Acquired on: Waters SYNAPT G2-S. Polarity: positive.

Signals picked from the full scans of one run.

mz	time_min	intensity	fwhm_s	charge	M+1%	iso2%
281.051	10.28	6.7e2	3	-	-	-
119.087	10.31	4.9e2	1	-	-	-
122.060	10.31	4.5e2	1	-	-	-
219.174	10.32	7.7e2	2	-	-	-
177.127	10.39	9.1e2	5	-	-	-
149.024	10.40	8.3e2	5	-	-	-
219.175	10.43	6.1e2	2	-	-	-
281.051	10.44	4.7e2	3	-	-	-
219.175	10.46	5.1e2	2	-	-	-
122.061	10.47	5.4e2	1	-	-	-
219.173	10.48	6.3e2	2	-	-	-
177.128	10.48	1.1e3	3	-	-	-
281.053	10.48	4.6e2	1	-	-	-
219.176	10.51	6.5e2	1	-	-	-
281.050	10.52	5.0e2	2	1	31	-
161.097	10.52	9.8e2	3	-	-	-
105.034	10.60	6.6e2	2	-	-	-
159.117	10.62	5.0e2	1	-	-	-
503.107	10.63	4.9e2	3	-	-	-
179.107	10.64	9.6e2	9	-	-	-
177.128	10.65	1.2e3	10	1	15	-
105.034	10.68	4.6e2	1	-	-	-
281.051	10.69	6.6e2	2	-	-	-
122.060	10.71	4.6e2	8	-	-	-
219.175	10.77	6.4e2	5	-	-	-
281.051	10.85	6.3e2	1	-	-	-
122.061	10.87	5.5e2	1	-	-	-
105.033	10.87	4.6e2	2	-	-	-
429.086	10.87	4.9e2	1	-	-	-
250.119	10.89	9.2e2	5	1	13	-
170.097	10.90	7.6e2	1	-	-	-
219.178	10.94	5.9e2	2	-	-	-
250.121	10.97	9.3e2	2	-	-	-
105.034	11.01	5.6e2	2	-	-	-
177.128	11.02	1.1e3	4	-	-	-
250.119	11.09	8.1e2	5	-	-	-
219.175	11.10	5.7e2	5	-	-	-
179.107	11.13	1.0e3	6	-	-	-
503.108	11.13	4.9e2	1	-	-	-
219.174	11.14	4.5e2	2	-	-	-
250.119	11.15	8.2e2	5	-	-	-
105.034	11.15	6.4e2	1	-	-	-
281.051	11.18	5.2e2	1	-	-	-
171.150	11.22	8.8e2	8	-	-	-
161.097	11.23	1.0e3	17	-	-	-
281.051	11.26	5.8e2	1	-	-	-
219.175	11.28	5.9e2	6	-	-	-
170.097	11.30	6.5e2	3	-	-	-
281.051	11.36	5.5e2	6	-	-	-
159.117	11.37	5.3e2	1	-	-	-
122.062	11.42	6.0e2	2	-	-	-
250.119	11.42	8.4e2	3	1	19	-
355.069	11.44	4.8e2	2	-	-	-
219.175	11.48	7.5e2	1	-	-	-
250.119	11.49	7.9e2	4	1	18	-
170.097	11.50	5.9e2	2	-	-	-
161.096	11.52	8.6e2	8	-	-	-
122.061	11.54	4.6e2	1	-	-	-
219.175	11.56	9.6e2	3	-	-	-
177.128	11.58	1.2e3	10	-	-	-
250.120	11.59	8.5e2	1	-	-	-
250.117	11.63	5.4e2	3	-	-	-
105.035	11.66	5.0e2	1	-	-	-
281.052	11.68	6.2e2	2	-	-	-
250.119	11.70	8.5e2	2	1	19	-
149.024	11.70	1.1e3	2	-	-	-
179.108	11.72	1.0e3	2	-	-	-
122.060	11.75	4.7e2	2	-	-	-
219.176	11.77	7.9e2	1	-	-	-
281.052	11.78	7.5e2	1	-	-	-
170.097	11.80	5.2e2	4	-	-	-
105.034	11.83	6.5e2	3	-	-	-
355.071	11.85	5.0e2	1	1	29	-
170.097	11.86	6.5e2	4	-	-	-
170.095	11.92	4.9e2	3	-	-	-
122.061	11.93	4.5e2	4	-	-	-
161.097	11.95	9.8e2	2	-	-	-
170.097	11.97	5.4e2	7	-	-	-
179.107	12.01	8.5e2	15	-	-	-
279.094	12.02	1.3e3	4	-	-	-
281.052	12.04	6.0e2	3	-	-	-
170.098	12.07	5.8e2	4	-	-	-
179.107	12.10	1.0e3	1	-	-	-
122.061	12.11	5.2e2	3	-	-	-
171.150	12.13	8.3e2	5	1	21	-
187.127	12.13	4.6e2	4	-	-	-
105.034	12.14	4.7e2	1	-	-	-
159.117	12.17	4.8e2	1	-	-	-
122.062	12.21	4.6e2	2	-	-	-
122.061	12.22	5.0e2	2	-	-	-
105.034	12.25	5.3e2	6	-	-	-
149.024	12.28	8.4e2	2	-	-	-
281.052	12.28	6.8e2	2	-	-	-
161.096	12.36	6.3e2	1	-	-	-
170.097	12.36	6.0e2	1	-	-	-
187.127	12.40	4.6e2	1	-	-	-
179.108	12.43	9.2e2	2	-	-	-
250.118	12.52	8.7e2	2	-	-	-
279.092	12.54	1.2e3	4	-	-	-
281.049	12.58	5.6e2	1	-	-	-
105.034	12.58	4.8e2	1	-	-	-
170.096	12.61	5.7e2	6	-	-	-
219.174	12.61	7.5e2	2	-	-	-
281.051	12.63	6.5e2	1	-	-	-
105.033	12.66	7.6e2	2	-	-	-
122.061	12.66	6.8e2	3	1	13	-
161.096	12.66	8.3e2	6	-	-	-
355.070	12.69	4.7e2	2	-	-	-
105.034	12.72	4.5e2	1	-	-	-
122.060	12.72	4.5e2	1	-	-	-
250.118	12.72	7.8e2	2	-	-	-
179.106	12.74	8.4e2	10	-	-	-
105.033	12.74	4.6e2	1	-	-	-
159.118	12.75	4.6e2	1	-	-	-
250.118	12.76	8.2e2	2	-	-	-
219.173	12.76	7.4e2	3	-	-	-
179.063	12.76	4.5e2	1	-	-	-
281.049	12.78	4.8e2	2	-	-	-
170.096	12.84	5.2e2	3	-	-	-
105.034	12.90	5.2e2	1	-	-	-
250.119	12.90	5.0e2	1	-	-	-
219.173	12.92	6.6e2	1	-	-	-
179.108	12.95	6.3e2	4	-	-	-
179.106	12.96	8.5e2	3	-	-	-
177.127	12.96	1.2e3	11	-	-	-
281.050	12.98	6.4e2	1	-	-	-
171.152	12.98	5.1e2	1	-	-	-
199.179	12.98	4.5e2	1	-	-	-
170.096	13.02	6.5e2	1	-	-	-
250.118	13.08	7.1e2	5	-	-	-
179.106	13.09	7.1e2	6	-	-	-
149.023	13.10	9.7e2	7	-	-	-
281.050	13.13	5.5e2	1	1	30	-
170.096	13.21	8.1e2	3	-	-	-
170.098	13.26	6.0e2	3	-	-	-
355.067	13.28	5.4e2	2	-	-	-
122.060	13.28	5.0e2	3	-	-	-
170.096	13.31	7.3e2	1	-	-	-
281.047	13.31	5.6e2	2	-	-	-
159.116	13.33	5.2e2	1	-	-	-
179.105	13.37	6.8e2	3	-	-	-
250.117	13.38	8.6e2	2	-	-	-
149.023	13.42	1.1e3	2	-	-	-
219.173	13.43	5.6e2	6	-	-	-
355.069	13.54	5.0e2	1	-	-	-
89.071	13.55	4.6e2	1	-	-	-
161.096	13.60	9.6e2	5	-	-	-
281.049	13.60	5.6e2	7	-	-	-
279.092	13.62	1.5e3	14	-	-	-
133.065	13.65	5.0e2	1	-	-	-
250.115	13.70	5.1e2	1	-	-	-
170.096	13.71	6.5e2	2	1	19	-
122.060	13.71	5.1e2	2	-	-	-
219.174	13.76	4.9e2	1	-	-	-
171.149	13.78	1.0e3	1	-	-	-
179.107	13.79	7.3e2	1	-	-	-
250.118	13.84	7.4e2	4	-	-	-
105.034	13.90	4.8e2	2	-	-	-
177.130	13.93	5.2e2	1	-	-	-
250.115	13.99	5.3e2	2	-	-	-
170.096	14.03	6.6e2	4	-	-	-
171.149	14.04	7.7e2	3	-	-	-
219.174	14.05	6.6e2	6	-	-	-
159.115	14.06	4.5e2	1	-	-	-
122.060	14.10	5.2e2	3	-	-	-
105.033	14.10	4.6e2	3	-	-	-
179.106	14.12	9.4e2	3	-	-	-
281.050	14.14	4.8e2	4	-	-	-
122.060	14.15	4.5e2	1	-	-	-
161.096	14.22	8.6e2	2	1	21	-
250.116	14.23	6.5e2	2	-	-	-
179.106	14.25	9.2e2	2	-	-	-
281.051	14.28	6.4e2	7	-	-	-
179.106	14.31	8.9e2	4	-	-	-
219.174	14.32	5.1e2	2	-	-	-
163.075	14.34	4.9e2	1	-	-	-
177.127	14.35	1.2e3	19	-	-	-
149.023	14.41	1.4e3	2	-	-	-
281.050	14.45	6.1e2	5	-	-	-
219.175	14.45	6.7e2	1	-	-	-
280.095	14.47	4.9e2	1	-	-	-
170.098	14.52	5.4e2	3	-	-	-
281.050	14.54	4.9e2	1	-	-	-
161.096	14.58	8.8e2	5	-	-	-
105.033	14.59	4.5e2	2	-	-	-
281.050	14.59	6.3e2	2	-	-	-
250.118	14.61	9.5e2	3	-	-	-
355.069	14.62	4.6e2	2	-	-	-
281.050	14.66	7.2e2	2	-	-	-
179.106	14.68	7.4e2	6	-	-	-
219.174	14.73	6.5e2	5	-	-	-
170.096	14.75	6.4e2	2	-	-	-
161.097	14.76	7.2e2	2	-	-	-
281.048	14.78	5.0e2	2	-	-	-
122.060	14.82	6.1e2	3	-	-	-
279.089	14.88	8.5e2	1	-	-	-
105.033	14.88	5.1e2	2	-	-	-
279.094	14.90	1.1e3	1	-	-	-
122.063	14.93	4.7e2	3	-	-	-
250.118	14.98	7.0e2	5	-	-	-
